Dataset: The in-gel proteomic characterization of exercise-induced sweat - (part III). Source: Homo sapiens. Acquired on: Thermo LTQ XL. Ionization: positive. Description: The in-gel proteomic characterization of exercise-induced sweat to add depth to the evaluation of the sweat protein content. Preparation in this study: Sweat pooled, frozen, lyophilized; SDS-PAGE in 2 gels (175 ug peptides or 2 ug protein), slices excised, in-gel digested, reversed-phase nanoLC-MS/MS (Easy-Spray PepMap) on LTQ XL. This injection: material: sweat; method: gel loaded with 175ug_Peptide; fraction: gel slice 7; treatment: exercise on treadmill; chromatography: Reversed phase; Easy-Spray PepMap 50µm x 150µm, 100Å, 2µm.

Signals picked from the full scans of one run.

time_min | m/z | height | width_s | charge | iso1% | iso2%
8.03 | 767.790 | 9.6e2 | 91 | - | - | -
8.03 | 742.747 | 9.4e2 | 69 | - | - | -
8.03 | 675.773 | 9.3e2 | 55 | - | - | -
8.03 | 421.004 | 9.1e2 | 77 | - | - | -
8.03 | 354.930 | 8.8e2 | 37 | - | - | -
8.03 | 428.890 | 8.5e2 | 59 | - | - | -
8.03 | 700.839 | 8.4e2 | 73 | - | - | -
8.03 | 380.884 | 8.3e2 | 46 | - | - | -
8.03 | 838.840 | 8.2e2 | 55 | - | - | -
8.03 | 881.762 | 7.6e2 | 73 | - | - | -
8.03 | 412.872 | 7.4e2 | 62 | - | - | -
8.03 | 617.811 | 6.4e2 | 78 | - | - | -
8.03 | 633.840 | 6.3e2 | 55 | - | - | -
8.03 | 357.073 | 6.1e2 | 110 | - | - | -
8.03 | 564.863 | 5.8e2 | 64 | - | - | -
8.03 | 460.870 | 5.8e2 | 62 | - | - | -
8.03 | 858.749 | 5.1e2 | 44 | - | - | -
8.03 | 725.802 | 4.7e2 | 51 | - | - | -
8.19 | 696.847 | 9.8e3 | 77 | 1 | 14 | -
8.19 | 535.850 | 5.8e3 | 81 | - | - | -
8.19 | 557.832 | 4.3e3 | 81 | - | - | -
8.19 | 625.785 | 4.3e3 | 81 | - | - | -
8.19 | 738.770 | 3.5e3 | 81 | 1 | 21 | -
8.19 | 761.760 | 3.2e3 | 73 | - | - | -
8.19 | 399.875 | 2.6e3 | 81 | - | - | -
8.19 | 570.828 | 2.6e3 | 77 | - | - | -
8.19 | 442.908 | 2.3e3 | 73 | - | - | -
8.19 | 712.820 | 2.1e3 | 81 | - | - | -
8.19 | 464.872 | 1.9e3 | 73 | - | - | -
8.19 | 702.864 | 1.8e3 | 62 | - | - | -
8.19 | 649.788 | 1.8e3 | 77 | - | - | -
8.19 | 763.798 | 1.7e3 | 66 | - | - | -
8.19 | 962.781 | 1.7e3 | 73 | - | - | -
8.19 | 823.765 | 1.4e3 | 73 | - | - | -
8.19 | 350.885 | 1.1e3 | 62 | - | - | -
8.19 | 721.810 | 1.0e3 | 69 | - | - | -
8.19 | 591.807 | 1.0e3 | 73 | - | - | -
8.19 | 785.763 | 9.7e2 | 81 | - | - | -
8.19 | 429.951 | 9.4e2 | 81 | - | - | -
8.19 | 614.842 | 8.7e2 | 62 | - | - | -
